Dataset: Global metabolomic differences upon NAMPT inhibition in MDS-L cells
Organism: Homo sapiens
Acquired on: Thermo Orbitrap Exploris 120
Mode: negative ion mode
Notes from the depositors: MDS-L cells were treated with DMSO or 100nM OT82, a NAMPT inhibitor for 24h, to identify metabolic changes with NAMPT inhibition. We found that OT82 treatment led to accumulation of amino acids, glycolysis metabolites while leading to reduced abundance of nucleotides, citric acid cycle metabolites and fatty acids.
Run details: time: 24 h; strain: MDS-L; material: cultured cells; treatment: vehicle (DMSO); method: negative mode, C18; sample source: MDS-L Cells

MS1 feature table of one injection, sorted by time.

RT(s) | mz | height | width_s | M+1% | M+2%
221 | 446.375 | 7.9e4 | 3 | - | -
221 | 115.950 | 7.5e4 | 7 | - | -
221 | 138.890 | 6.8e4 | 5 | - | -
221 | 416.704 | 5.5e4 | 8 | - | -
221 | 343.220 | 5.5e4 | 4 | - | -
221 | 347.094 | 4.1e4 | 5 | - | -
221 | 834.524 | 3.9e4 | 2 | - | -
221 | 343.886 | 1.8e5 | 11 | - | -
221 | 317.779 | 1.3e5 | 8 | - | -
221 | 215.859 | 9.0e4 | 8 | - | -
221 | 270.797 | 8.4e4 | 1 | - | -
221 | 272.820 | 7.7e4 | 8 | - | -
221 | 339.761 | 6.3e4 | 6 | - | -
221 | 259.865 | 5.7e4 | 6 | - | -
221 | 135.945 | 5.3e4 | 4 | - | -
221 | 258.845 | 4.9e4 | 7 | - | -
221 | 101.934 | 4.1e4 | 6 | - | -
221 | 367.272 | 3.3e4 | 3 | - | -
221 | 120.931 | 3.2e4 | 4 | - | -
221 | 196.028 | 2.9e4 | 2 | - | -
221 | 338.761 | 1.5e5 | 10 | - | -
221 | 116.952 | 6.0e4 | 6 | - | -
221 | 276.054 | 5.9e4 | 11 | - | -
221 | 526.202 | 3.0e4 | 7 | - | -
221 | 147.959 | 2.1e5 | 29 | - | -
221 | 309.280 | 1.1e5 | 2 | - | -
221 | 438.686 | 5.8e4 | 3 | - | -
221 | 95.952 | 3.9e4 | 4 | - | -
221 | 760.512 | 3.4e4 | 2 | - | -
222 | 670.300 | 9.0e4 | 9 | - | -
222 | 96.020 | 3.4e4 | 3 | - | -
222 | 100.926 | 7.6e4 | 5 | - | -
222 | 525.201 | 7.2e4 | 9 | - | -
222 | 314.785 | 5.3e4 | 8 | - | -
222 | 367.269 | 3.9e4 | 9 | - | -
222 | 851.493 | 3.5e4 | 4 | - | -
222 | 277.051 | 1.7e5 | 18 | - | -
222 | 163.040 | 6.3e4 | 6 | - | -
222 | 235.820 | 5.6e4 | 8 | - | -
222 | 116.962 | 4.4e4 | 16 | - | -
222 | 403.288 | 2.8e4 | 2 | - | -
222 | 159.942 | 2.6e5 | 14 | - | -
222 | 199.851 | 7.7e4 | 10 | - | -
222 | 146.962 | 5.0e4 | 9 | - | -
222 | 371.138 | 4.6e4 | 5 | - | -
222 | 511.369 | 3.6e4 | 1 | - | -
222 | 293.079 | 2.9e4 | 2 | - | -
223 | 136.863 | 2.2e5 | 13 | - | -
223 | 79.018 | 4.8e4 | 5 | - | -
223 | 202.958 | 3.2e4 | 2 | - | -
223 | 116.897 | 3.0e4 | 2 | - | -
223 | 157.948 | 3.2e4 | 2 | - | -
223 | 212.911 | 3.1e4 | 3 | - | -
223 | 168.981 | 2.9e4 | 2 | - | -
223 | 366.222 | 7.7e4 | 2 | - | -
223 | 396.764 | 4.1e4 | 6 | - | -
223 | 214.827 | 3.7e4 | 3 | - | -
223 | 182.989 | 2.9e4 | 4 | - | -
224 | 258.864 | 1.4e5 | 9 | - | -
224 | 678.552 | 4.1e4 | 2 | - | -
224 | 272.971 | 7.7e4 | 11 | - | -
224 | 72.993 | 1.7e5 | 4 | - | -
224 | 365.164 | 1.3e5 | 4 | - | -
224 | 120.931 | 4.5e4 | 2 | - | -
224 | 401.141 | 3.2e4 | 3 | - | -
224 | 198.932 | 1.7e5 | 6 | - | -
224 | 306.201 | 1.2e5 | 4 | - | -
224 | 249.078 | 5.7e4 | 2 | - | -
224 | 97.931 | 4.7e4 | 5 | - | -
224 | 68.014 | 4.1e4 | 4 | - | -
225 | 165.019 | 2.9e5 | 18 | - | -
225 | 157.051 | 1.4e5 | 6 | - | -
225 | 567.190 | 7.5e4 | 3 | - | -
225 | 114.020 | 6.8e4 | 12 | - | -
225 | 343.140 | 6.4e4 | 2 | - | -
225 | 130.957 | 6.0e4 | 8 | - | -
225 | 241.217 | 5.8e4 | 7 | - | -
225 | 126.905 | 4.2e4 | 4 | - | -
225 | 417.341 | 2.4e5 | 6 | - | -
225 | 593.373 | 2.3e5 | 5 | - | -
225 | 201.957 | 2.3e5 | 9 | - | -
225 | 257.846 | 1.8e5 | 12 | - | -
225 | 240.077 | 1.5e5 | 4 | - | -
225 | 83.025 | 1.3e5 | 6 | - | -
225 | 144.923 | 1.1e5 | 3 | - | -
225 | 431.320 | 7.2e4 | 2 | - | -
225 | 313.078 | 7.0e4 | 4 | - | -
225 | 302.982 | 6.3e4 | 3 | - | -
225 | 313.129 | 6.2e4 | 4 | - | -
225 | 187.025 | 5.8e4 | 5 | - | -
225 | 200.986 | 5.5e4 | 2 | - | -
225 | 257.067 | 5.5e4 | 2 | - | -
225 | 307.194 | 4.9e4 | 5 | - | -
225 | 245.103 | 3.6e5 | 4 | - | -
225 | 299.099 | 3.2e5 | 17 | - | -
225 | 136.863 | 3.1e5 | 3 | - | -
225 | 473.385 | 3.0e5 | 3 | 43 | -
225 | 227.093 | 2.5e5 | 2 | - | -
225 | 175.061 | 2.4e5 | 4 | - | -
225 | 152.986 | 2.3e5 | 2 | - | -
225 | 161.100 | 2.3e5 | 2 | - | -
225 | 516.391 | 2.1e5 | 2 | 35 | -
225 | 97.066 | 2.0e5 | 4 | - | -
225 | 217.072 | 2.0e5 | 2 | - | -
225 | 467.287 | 1.8e5 | 3 | - | -
225 | 140.986 | 1.8e5 | 3 | - | -
225 | 121.030 | 1.7e5 | 5 | - | -
225 | 425.185 | 1.7e5 | 4 | - | -
225 | 273.134 | 1.6e5 | 4 | - | -
225 | 287.114 | 1.5e5 | 4 | - | -
225 | 185.082 | 1.5e5 | 4 | - | -
225 | 189.077 | 1.5e5 | 4 | - | -
225 | 157.886 | 1.4e5 | 2 | - | -
225 | 261.098 | 1.4e5 | 2 | - | -
225 | 876.506 | 1.2e5 | 3 | 58 | -
225 | 194.049 | 1.0e5 | 3 | - | -
225 | 163.040 | 9.8e4 | 3 | - | -
225 | 315.145 | 9.6e4 | 3 | - | -
225 | 79.030 | 9.1e4 | 2 | - | -
225 | 181.014 | 8.8e4 | 4 | - | -
225 | 345.028 | 8.4e4 | 8 | - | -
225 | 443.242 | 8.1e4 | 11 | - | -
225 | 453.271 | 8.0e4 | 3 | - | -
225 | 617.482 | 7.5e4 | 3 | - | -
225 | 184.916 | 7.5e4 | 4 | - | -
225 | 281.249 | 7.4e4 | 4 | - | -
225 | 132.030 | 7.2e4 | 2 | - | -
225 | 144.067 | 7.2e4 | 2 | - | -
225 | 345.155 | 7.1e4 | 4 | - | -
225 | 169.051 | 6.7e4 | 4 | - | -
225 | 288.966 | 5.8e4 | 2 | - | -
225 | 597.368 | 5.8e4 | 2 | - | -
225 | 152.002 | 5.6e4 | 3 | - | -
225 | 283.119 | 5.3e4 | 4 | - | -
225 | 125.061 | 5.0e4 | 1 | - | -
225 | 291.145 | 4.8e4 | 3 | - | -
225 | 136.991 | 4.1e4 | 3 | - | -
225 | 131.035 | 3.2e5 | 4 | - | -
225 | 248.080 | 3.0e5 | 3 | 31 | -
225 | 391.315 | 3.0e5 | 6 | - | -
225 | 285.083 | 2.9e5 | 3 | - | -
225 | 273.098 | 2.8e5 | 3 | 16 | -
225 | 203.056 | 2.7e5 | 2 | - | -
225 | 187.061 | 2.5e5 | 4 | - | -
225 | 257.103 | 2.5e5 | 4 | - | -
225 | 179.035 | 2.2e5 | 2 | - | -
225 | 231.124 | 2.1e5 | 2 | - | -
225 | 143.071 | 2.0e5 | 5 | - | -
225 | 247.082 | 1.9e5 | 2 | - | -
225 | 833.518 | 1.9e5 | 2 | 60 | -
225 | 213.077 | 1.7e5 | 3 | - | -
225 | 215.056 | 1.7e5 | 2 | - | -
225 | 168.034 | 1.6e5 | 2 | - | -
225 | 229.108 | 1.6e5 | 4 | - | -
225 | 566.188 | 1.6e5 | 4 | - | -
225 | 189.041 | 1.5e5 | 4 | - | -
225 | 241.108 | 1.5e5 | 3 | - | -
225 | 243.087 | 1.4e5 | 3 | - | -
225 | 885.549 | 1.4e5 | 2 | - | -
225 | 102.020 | 1.4e5 | 2 | - | -
225 | 255.087 | 1.2e5 | 2 | - | -
225 | 245.067 | 1.2e5 | 3 | - | -
225 | 185.045 | 1.1e5 | 2 | - | -
225 | 301.129 | 1.1e5 | 3 | - | -
225 | 850.491 | 1.1e5 | 3 | 50 | -
225 | 347.135 | 1.0e5 | 2 | - | -
225 | 289.093 | 1.0e5 | 3 | - | -
225 | 116.035 | 1.0e5 | 2 | - | -
225 | 145.087 | 9.4e4 | 4 | - | -
225 | 199.061 | 9.3e4 | 4 | - | -
225 | 579.357 | 9.3e4 | 3 | - | -
225 | 146.046 | 9.2e4 | 2 | - | -
225 | 299.114 | 9.1e4 | 3 | - | -
225 | 373.023 | 8.5e4 | 3 | - | -
225 | 127.077 | 8.5e4 | 2 | - | -
225 | 767.543 | 8.2e4 | 3 | - | -
225 | 233.103 | 7.8e4 | 4 | - | -
225 | 223.028 | 7.6e4 | 5 | - | -
225 | 139.038 | 7.6e4 | 2 | - | -
225 | 96.970 | 7.4e4 | 2 | - | -
225 | 859.534 | 7.3e4 | 2 | - | -
225 | 285.098 | 7.1e4 | 3 | - | -
225 | 179.056 | 6.9e4 | 5 | - | -
225 | 207.030 | 6.7e4 | 2 | - | -
225 | 260.971 | 6.6e4 | 2 | - | -
225 | 433.335 | 6.5e4 | 1 | - | -
225 | 303.145 | 6.4e4 | 4 | - | -
225 | 315.109 | 6.3e4 | 3 | - | -
225 | 164.035 | 6.0e4 | 2 | - | -
225 | 143.035 | 6.0e4 | 4 | - | -
225 | 165.041 | 5.9e4 | 4 | - | -
225 | 315.018 | 5.8e4 | 1 | - | -
225 | 389.182 | 5.6e4 | 2 | - | -
225 | 242.958 | 5.5e4 | 2 | - | -
225 | 177.056 | 5.4e4 | 4 | - | -
225 | 347.171 | 5.1e4 | 2 | - | -
225 | 417.213 | 4.9e4 | 4 | - | -
225 | 261.134 | 4.9e4 | 4 | - | -
225 | 83.050 | 4.6e4 | 8 | - | -
225 | 68.002 | 4.6e4 | 6 | - | -
225 | 273.171 | 4.4e4 | 4 | - | -
225 | 96.020 | 4.4e4 | 2 | - | -
225 | 213.113 | 3.9e4 | 5 | - | -
225 | 216.944 | 3.6e4 | 3 | - | -
226 | 129.056 | 3.8e5 | 5 | - | -
226 | 94.981 | 3.7e5 | 2 | - | -
226 | 259.119 | 2.9e5 | 3 | 13 | -
226 | 883.534 | 2.9e5 | 2 | 47 | -
226 | 138.971 | 2.7e5 | 1 | - | -
226 | 887.565 | 2.6e5 | 2 | 50 | 27
226 | 863.566 | 2.5e5 | 2 | 59 | -
226 | 227.961 | 2.1e5 | 1 | - | -
226 | 137.036 | 2.0e5 | 3 | - | -
226 | 760.513 | 1.6e5 | 3 | 44 | 35
226 | 259.082 | 1.6e5 | 3 | - | -
226 | 185.043 | 1.6e5 | 1 | - | -
226 | 171.066 | 1.5e5 | 2 | - | -
226 | 73.030 | 1.3e5 | 4 | - | -
226 | 201.040 | 1.3e5 | 3 | - | -
226 | 271.119 | 1.2e5 | 4 | - | -
226 | 207.106 | 1.2e5 | 2 | - | -
226 | 133.051 | 1.2e5 | 2 | - | -
226 | 210.038 | 1.2e5 | 2 | - | -
226 | 594.377 | 1.1e5 | 3 | - | -
226 | 219.087 | 1.1e5 | 2 | - | -
226 | 807.503 | 1.1e5 | 2 | - | -
226 | 392.309 | 1.1e5 | 1 | - | -
226 | 810.529 | 1.0e5 | 3 | - | -
226 | 317.124 | 1.0e5 | 2 | - | -
226 | 331.140 | 1.0e5 | 3 | - | -
226 | 331.013 | 1.0e5 | 3 | - | -
226 | 159.030 | 9.9e4 | 4 | - | -
226 | 275.114 | 9.4e4 | 3 | - | -
226 | 459.045 | 9.1e4 | 1 | - | -
226 | 812.544 | 9.0e4 | 2 | - | -
226 | 287.150 | 8.9e4 | 3 | - | -
226 | 99.045 | 8.6e4 | 4 | - | -
226 | 786.529 | 8.3e4 | 3 | - | -
226 | 232.925 | 8.0e4 | 3 | - | -
226 | 247.119 | 7.9e4 | 2 | - | -
226 | 285.134 | 7.9e4 | 4 | - | -
226 | 171.048 | 7.8e4 | 6 | - | -
226 | 158.082 | 7.8e4 | 3 | - | -
226 | 306.197 | 7.7e4 | 3 | - | -
226 | 329.161 | 7.7e4 | 3 | - | -
226 | 301.093 | 6.9e4 | 2 | - | -
226 | 359.135 | 6.8e4 | 2 | - | -
226 | 303.109 | 6.8e4 | 4 | - | -
226 | 233.067 | 6.6e4 | 4 | - | -
226 | 687.579 | 6.3e4 | 2 | - | -
226 | 87.020 | 6.1e4 | 3 | - | -
226 | 299.150 | 6.1e4 | 5 | - | -
226 | 275.077 | 5.9e4 | 2 | - | -
226 | 470.152 | 5.8e4 | 1 | - | -
226 | 211.001 | 5.6e4 | 2 | - | -
226 | 409.311 | 5.5e4 | 2 | - | -
226 | 319.140 | 5.4e4 | 2 | - | -
226 | 156.001 | 5.3e4 | 5 | - | -
226 | 69.009 | 5.3e4 | 10 | - | -
226 | 286.986 | 5.1e4 | 6 | - | -
226 | 87.045 | 4.9e4 | 6 | - | -
226 | 130.051 | 4.9e4 | 2 | - | -
226 | 317.088 | 4.8e4 | 3 | - | -
226 | 222.121 | 4.6e4 | 5 | - | -
226 | 702.597 | 4.5e4 | 5 | - | -
226 | 361.150 | 4.5e4 | 3 | - | -
226 | 197.082 | 4.5e4 | 4 | - | -
226 | 219.051 | 3.9e4 | 3 | - | -
226 | 229.072 | 1.9e5 | 3 | - | -
226 | 239.060 | 1.5e5 | 4 | - | -
226 | 341.109 | 1.4e5 | 2 | - | -
226 | 169.834 | 1.4e5 | 2 | - | -
226 | 838.561 | 1.3e5 | 3 | 73 | -
226 | 217.108 | 1.3e5 | 3 | - | -
226 | 161.936 | 1.3e5 | 2 | - | -
226 | 289.129 | 1.2e5 | 4 | - | -
226 | 861.549 | 9.8e4 | 2 | - | -
226 | 449.294 | 9.6e4 | 4 | - | -
226 | 836.544 | 9.5e4 | 3 | 56 | -
226 | 317.161 | 9.4e4 | 4 | - | -
226 | 199.098 | 8.8e4 | 5 | - | -
226 | 257.139 | 8.7e4 | 5 | - | -
226 | 170.046 | 8.0e4 | 2 | - | -
226 | 271.082 | 7.4e4 | 5 | - | -
226 | 401.130 | 7.4e4 | 2 | - | -
226 | 329.124 | 7.3e4 | 3 | - | -
226 | 367.358 | 6.7e4 | 3 | - | -
226 | 411.170 | 6.6e4 | 3 | - | -
226 | 183.066 | 6.4e4 | 5 | - | -
226 | 301.166 | 6.2e4 | 4 | - | -
226 | 331.176 | 6.2e4 | 3 | - | -
226 | 383.317 | 6.0e4 | 2 | - | -
226 | 333.156 | 5.7e4 | 3 | - | -
226 | 169.087 | 5.6e4 | 5 | - | -
226 | 418.344 | 5.3e4 | 6 | - | -
226 | 443.142 | 5.3e4 | 2 | - | -
226 | 237.098 | 5.1e4 | 5 | - | -
226 | 275.150 | 4.8e4 | 3 | - | -
226 | 93.001 | 4.5e4 | 7 | - | -
226 | 750.545 | 4.3e4 | 3 | - | -
226 | 201.077 | 2.9e5 | 4 | - | -
226 | 167.837 | 2.3e5 | 1 | - | -
226 | 155.874 | 1.4e5 | 3 | - | -
226 | 766.539 | 1.2e5 | 3 | - | -
226 | 245.139 | 9.4e4 | 2 | - | -
226 | 377.086 | 8.8e4 | 1 | - | -
226 | 222.125 | 7.5e4 | 4 | - | -
226 | 484.229 | 7.1e4 | 3 | - | -
226 | 794.548 | 6.8e4 | 2 | - | -
226 | 259.155 | 5.8e4 | 3 | - | -
226 | 768.531 | 5.0e4 | 3 | - | -
226 | 205.072 | 3.9e4 | 9 | - | -
227 | 500.278 | 3.4e5 | 2 | 30 | -
227 | 243.124 | 1.1e5 | 4 | - | -
227 | 403.325 | 9.4e4 | 4 | - | -
227 | 118.970 | 4.0e4 | 3 | - | -
227 | 827.564 | 3.8e4 | 2 | - | -
227 | 175.933 | 3.8e4 | 2 | - | -
227 | 173.082 | 3.9e5 | 3 | - | -
227 | 426.315 | 2.5e5 | 2 | 22 | 36
227 | 412.299 | 1.9e5 | 2 | 35 | 29
227 | 508.274 | 1.3e5 | 2 | - | -
227 | 844.608 | 1.0e5 | 3 | 60 | -
227 | 842.592 | 9.1e4 | 3 | 48 | -
227 | 116.972 | 8.8e4 | 12 | - | -
227 | 494.258 | 8.4e4 | 2 | - | -
227 | 764.545 | 6.9e4 | 2 | 50 | -
227 | 830.591 | 5.7e4 | 2 | - | -
227 | 277.129 | 4.8e4 | 3 | - | -
227 | 720.497 | 4.8e4 | 2 | - | -
227 | 157.872 | 4.6e4 | 2 | - | -
227 | 194.989 | 4.3e4 | 2 | - | -
227 | 828.575 | 3.5e4 | 2 | - | -
227 | 778.560 | 3.2e5 | 3 | 53 | 12
227 | 419.328 | 3.0e5 | 2 | 28 | -
227 | 816.576 | 1.9e5 | 3 | 57 | -
227 | 840.576 | 1.6e5 | 2 | 45 | -
227 | 868.607 | 1.6e5 | 2 | 52 | -
227 | 801.576 | 8.2e4 | 2 | - | -
227 | 854.592 | 7.5e4 | 2 | 41 | -
227 | 802.560 | 7.3e4 | 3 | - | -
227 | 775.561 | 7.2e4 | 2 | - | -
227 | 208.935 | 6.9e4 | 2 | - | -
227 | 866.591 | 5.8e4 | 3 | 70 | -
227 | 804.576 | 3.7e5 | 3 | 45 | 12
227 | 75.009 | 1.5e5 | 2 | - | -
227 | 201.113 | 1.4e5 | 4 | - | -
227 | 478.390 | 1.2e5 | 2 | - | -
227 | 788.545 | 8.9e4 | 4 | 55 | -
227 | 826.560 | 6.8e4 | 2 | - | -
227 | 871.691 | 6.6e4 | 2 | 59 | -
227 | 747.566 | 5.3e4 | 2 | - | -
228 | 134.866 | 3.9e5 | 6 | - | -
228 | 188.018 | 1.8e5 | 1 | - | -
228 | 171.028 | 1.7e5 | 2 | - | -
228 | 761.581 | 1.3e5 | 3 | 48 | -
228 | 287.994 | 1.1e5 | 1 | - | -
228 | 164.929 | 1.0e5 | 2 | - | -
228 | 472.339 | 8.8e4 | 2 | - | -
228 | 344.979 | 6.1e4 | 1 | - | -
228 | 790.561 | 5.7e4 | 2 | - | -
228 | 118.016 | 5.4e4 | 14 | - | -
228 | 271.940 | 4.2e4 | 1 | - | -
228 | 143.991 | 3.9e4 | 1 | - | -
228 | 253.217 | 3.6e4 | 2 | - | -
228 | 431.229 | 3.1e4 | 2 | - | -
228 | 180.957 | 2.9e5 | 2 | - | -
228 | 146.966 | 2.5e5 | 2 | - | -
228 | 174.002 | 2.3e5 | 1 | - | -
228 | 223.020 | 2.3e5 | 1 | - | -
228 | 156.991 | 2.1e5 | 2 | - | -
228 | 98.907 | 1.6e5 | 1 | - | -
228 | 201.026 | 1.5e5 | 1 | - | -
228 | 182.955 | 1.5e5 | 2 | - | -
228 | 156.912 | 1.4e5 | 2 | - | -
228 | 347.003 | 1.3e5 | 2 | - | -
228 | 209.004 | 1.3e5 | 2 | - | -
228 | 157.087 | 1.3e5 | 5 | - | -
228 | 291.007 | 1.1e5 | 1 | - | -
228 | 217.960 | 1.1e5 | 1 | - | -
228 | 177.968 | 1.0e5 | 2 | - | -
228 | 202.987 | 9.8e4 | 1 | - | -
228 | 305.023 | 9.2e4 | 1 | - | -
228 | 138.860 | 9.0e4 | 2 | - | -
228 | 220.960 | 8.9e4 | 2 | - | -
228 | 136.967 | 8.4e4 | 2 | - | -
228 | 157.012 | 8.2e4 | 1 | - | -
228 | 343.995 | 7.8e4 | 2 | - | -
228 | 358.995 | 7.7e4 | 1 | - | -
228 | 158.911 | 7.2e4 | 1 | - | -
228 | 215.129 | 7.1e4 | 5 | - | -
228 | 315.181 | 6.8e4 | 4 | - | -
228 | 131.071 | 6.7e4 | 5 | - | -
228 | 122.025 | 5.9e4 | 4 | - | -
228 | 122.951 | 5.9e4 | 1 | - | -
228 | 238.969 | 5.9e4 | 1 | - | -
228 | 218.958 | 5.8e4 | 1 | - | -
228 | 146.908 | 5.6e4 | 3 | - | -
228 | 159.103 | 5.3e4 | 3 | - | -
228 | 100.904 | 5.2e4 | 1 | - | -
